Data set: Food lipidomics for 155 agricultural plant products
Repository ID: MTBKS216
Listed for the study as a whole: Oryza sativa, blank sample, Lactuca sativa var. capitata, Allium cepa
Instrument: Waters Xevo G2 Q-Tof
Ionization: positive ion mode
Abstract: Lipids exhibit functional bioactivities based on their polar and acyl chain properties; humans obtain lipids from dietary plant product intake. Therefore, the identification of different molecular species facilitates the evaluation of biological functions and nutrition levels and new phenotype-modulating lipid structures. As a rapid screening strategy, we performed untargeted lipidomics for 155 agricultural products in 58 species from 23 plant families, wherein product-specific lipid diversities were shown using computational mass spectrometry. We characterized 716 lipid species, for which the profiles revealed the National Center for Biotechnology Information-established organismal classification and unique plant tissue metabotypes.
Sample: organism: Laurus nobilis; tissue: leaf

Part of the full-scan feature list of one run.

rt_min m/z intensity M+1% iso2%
5.30 1019.753 1.0e3 - -
5.30 915.522 1.0e3 - -
5.30 954.603 4.4e2 - -
5.32 624.551 2.4e3 44 -
5.32 1214.838 1.9e3 - -
5.32 546.507 1.4e3 - -
5.32 1565.997 1.2e3 59 61
5.32 798.634 1.1e3 - -
5.32 862.615 9.4e2 - -
5.32 712.486 8.8e2 - -
5.32 700.637 8.1e2 - -
5.32 1000.736 5.3e2 - -
5.32 672.417 5.2e2 - -
5.32 1564.020 4.9e2 - -
5.32 427.374 4.9e2 - -
5.34 512.481 2.3e3 - -
5.34 1215.819 1.9e3 54 -
5.34 952.597 1.6e3 - -
5.34 714.504 1.1e3 40 -
5.34 692.525 1.1e3 - -
5.34 699.650 1.1e3 - -
5.34 799.601 9.0e2 - -
5.34 671.460 7.3e2 - -
5.34 673.478 6.1e2 - -
5.34 573.489 6.1e2 - -
5.35 149.016 6.4e2 - -
5.35 759.566 6.3e2 - -
5.35 746.609 5.2e2 - -
5.35 392.285 4.8e2 - -
5.35 627.550 4.2e2 - -
5.35 125.108 4.1e2 - -
5.36 279.231 1.5e3 - -
5.36 756.549 1.3e3 - -
5.36 873.572 1.1e3 - -
5.36 774.700 1.0e3 - -
5.36 555.507 9.7e2 - -
5.36 782.622 9.5e2 - -
5.36 669.411 8.4e2 - -
5.36 932.574 7.4e2 - -
5.37 684.200 2.5e3 - -
5.37 590.550 1.8e3 - -
5.37 931.588 1.6e3 - -
5.37 760.576 1.2e3 - -
5.37 661.586 1.0e3 - -
5.37 691.492 9.4e2 - -
5.37 773.704 8.5e2 - -
5.37 695.462 5.5e2 - -
5.37 781.658 4.4e2 - -
5.37 509.533 4.2e2 - -
5.37 802.623 4.1e2 - -
5.38 686.200 1.5e3 50 -
5.38 427.384 7.9e2 - -
5.38 657.626 7.2e2 - -
5.38 815.650 6.4e2 - -
5.38 169.134 6.1e2 - -
5.38 742.609 5.1e2 - -
5.38 655.571 4.7e2 - -
5.39 617.512 1.7e3 - -
5.39 391.278 1.3e3 - -
5.39 656.611 1.3e3 - -
5.39 681.610 9.0e2 - -
5.39 823.532 9.0e2 - -
5.39 695.614 6.7e2 - -
5.39 481.496 6.1e2 - -
5.39 889.512 6.0e2 - -
5.39 908.530 4.8e2 - -
5.39 710.480 4.8e2 - -
5.39 167.033 4.2e2 - -
5.39 128.110 3.7e2 - -
5.41 654.589 1.2e3 - -
5.41 746.667 6.5e2 - -
5.41 340.290 6.1e2 - -
5.41 629.554 6.0e2 - -
5.41 544.486 5.4e2 - -
5.43 697.628 1.8e3 41 -
5.43 578.516 1.6e3 - -
5.43 554.445 9.8e2 - -
5.43 597.466 5.7e2 - -
5.43 696.604 5.0e2 - -
5.43 189.166 4.8e2 - -
5.43 219.171 4.0e2 - -
5.45 828.685 2.0e3 - -
5.45 531.416 2.0e3 - -
5.45 812.693 2.0e3 - -
5.45 151.075 1.9e3 - -
5.45 205.122 1.8e3 - -
5.45 976.727 1.7e3 63 -
5.45 782.635 1.7e3 34 -
5.45 407.361 1.7e3 - -
5.45 808.659 1.5e3 - -
5.45 475.429 1.5e3 - -
5.45 813.681 1.4e3 - -
5.45 668.614 1.2e3 - -
5.45 217.196 1.2e3 - -
5.45 203.179 1.1e3 - -
5.45 714.519 1.1e3 - -
5.45 257.224 1.0e3 - -
5.45 163.148 8.7e2 - -
5.45 575.493 8.6e2 - -
5.45 689.494 8.5e2 - -
